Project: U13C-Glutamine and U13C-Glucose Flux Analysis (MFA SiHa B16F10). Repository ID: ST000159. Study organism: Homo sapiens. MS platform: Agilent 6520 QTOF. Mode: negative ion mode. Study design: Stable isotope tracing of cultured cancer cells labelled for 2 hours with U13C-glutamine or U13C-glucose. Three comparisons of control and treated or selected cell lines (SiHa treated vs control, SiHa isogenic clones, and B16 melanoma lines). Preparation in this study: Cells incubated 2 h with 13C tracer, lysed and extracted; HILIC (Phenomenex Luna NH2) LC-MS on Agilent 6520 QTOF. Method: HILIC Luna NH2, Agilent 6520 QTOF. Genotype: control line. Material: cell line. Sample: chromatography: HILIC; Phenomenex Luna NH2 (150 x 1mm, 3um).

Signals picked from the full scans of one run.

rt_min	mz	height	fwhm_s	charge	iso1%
26.33	390.966	1.1e3	11	-	-
26.33	512.797	1.1e3	13	-	-
26.34	734.770	2.6e3	255	-	-
26.34	561.814	1.7e3	75	-	-
26.34	307.079	1.1e3	50	-	-
26.36	417.872	1.4e3	161	-	-
26.36	373.868	1.1e3	19	-	-
26.36	865.736	1.0e3	17	-	-
26.38	516.810	2.2e3	10	-	-
26.38	551.816	1.9e3	52	-	-
26.38	459.831	1.8e3	18	-	-
26.38	708.775	1.6e3	97	-	-
26.38	362.897	1.3e3	15	-	-
26.38	576.823	1.0e3	44	-	-
26.38	788.755	9.9e2	91	-	-
26.39	717.761	1.1e3	48	-	-
26.39	673.774	9.9e2	50	-	-
26.41	840.742	1.1e3	166	-	-
26.41	176.979	1.0e3	8	-	-
26.43	516.819	1.9e3	26	-	-
26.43	295.890	1.8e3	33	-	-
26.43	803.770	1.2e3	91	-	-
26.43	422.859	1.1e3	17	-	-
26.44	345.017	9.9e2	12	-	-
26.46	350.860	1.3e3	48	-	-
26.46	196.990	1.0e3	9	-	-
26.48	253.019	2.3e3	6	-	-
26.48	348.862	1.1e3	27	-	-
26.48	777.770	9.8e2	34	-	-
26.48	632.788	9.7e2	14	-	-
26.49	672.749	1.5e3	8	-	-
26.49	296.881	1.3e3	28	-	-
26.51	174.057	1.9e3	12	-	-
26.51	598.821	1.5e3	23	-	-
26.51	604.811	1.3e3	23	1	54
26.51	408.824	1.3e3	15	-	-
26.53	276.926	1.6e3	24	-	-
26.53	726.788	1.5e3	63	-	-
26.53	285.098	1.4e3	13	-	-
26.53	543.848	1.0e3	22	-	-
26.53	863.742	1.0e3	40	-	-
26.53	382.901	1.0e3	24	-	-
26.53	146.028	9.9e2	28	-	-
26.53	805.766	9.9e2	26	-	-
26.54	319.888	2.0e3	80	-	-
26.54	350.913	1.2e3	16	-	-
26.54	150.935	1.1e3	11	-	-
26.54	865.742	1.1e3	20	-	-
26.54	664.784	1.0e3	33	-	-
26.54	631.795	9.8e2	42	-	-
26.56	674.785	1.3e3	13	-	-
26.58	553.818	3.1e3	266	-	-
26.58	735.769	1.6e3	78	-	-
26.58	593.779	1.5e3	187	-	-
26.58	736.769	1.4e3	72	-	-
26.58	562.826	1.3e3	15	-	-
26.58	362.898	1.1e3	9	-	-
26.58	270.933	1.1e3	21	-	-
26.58	265.004	9.9e2	38	-	-
26.59	595.798	2.5e3	10	-	-
26.59	264.008	1.6e3	46	-	-
26.59	459.830	1.5e3	17	-	-
26.59	698.761	1.5e3	36	-	-
26.59	648.809	1.1e3	27	1	55
26.61	340.894	1.9e3	33	-	-
26.61	514.947	1.2e3	66	1	35
26.63	521.846	1.7e3	86	-	-
26.63	362.895	1.5e3	10	-	-
26.66	595.791	2.3e3	5	-	-
26.66	276.927	1.8e3	33	-	-
26.66	355.856	1.2e3	47	-	-
26.68	275.107	1.7e3	48	-	-
26.68	690.763	1.1e3	103	-	-
26.69	674.793	1.2e3	15	-	-
26.69	216.914	1.1e3	61	-	-
26.71	340.898	1.7e3	9	-	-
26.71	434.971	1.5e3	40	-	-
26.71	659.786	9.8e2	7	-	-
26.73	537.807	2.5e3	235	-	-
26.73	176.930	2.4e3	34	-	-
26.74	362.900	1.3e3	6	-	-
26.74	296.886	1.2e3	30	-	-
26.74	330.903	1.0e3	9	-	-
26.76	314.882	2.3e3	16	-	-
26.76	491.802	2.1e3	71	-	-
26.78	432.833	2.6e3	185	-	-
26.78	630.793	2.1e3	161	-	-
26.78	175.957	1.4e3	36	-	-
26.78	434.277	9.8e2	10	-	-
26.79	295.890	2.4e3	52	-	-
26.79	550.769	2.3e3	137	-	-
26.79	235.924	1.3e3	56	-	-
26.79	192.071	1.3e3	25	-	-
26.79	474.290	9.8e2	21	-	-
26.81	373.866	1.3e3	69	-	-
26.83	492.801	2.1e3	59	-	-
26.83	192.905	1.5e3	108	-	-
26.84	628.745	1.2e3	73	-	-
26.84	393.153	1.1e3	33	-	-
26.84	592.331	1.1e3	8	-	-
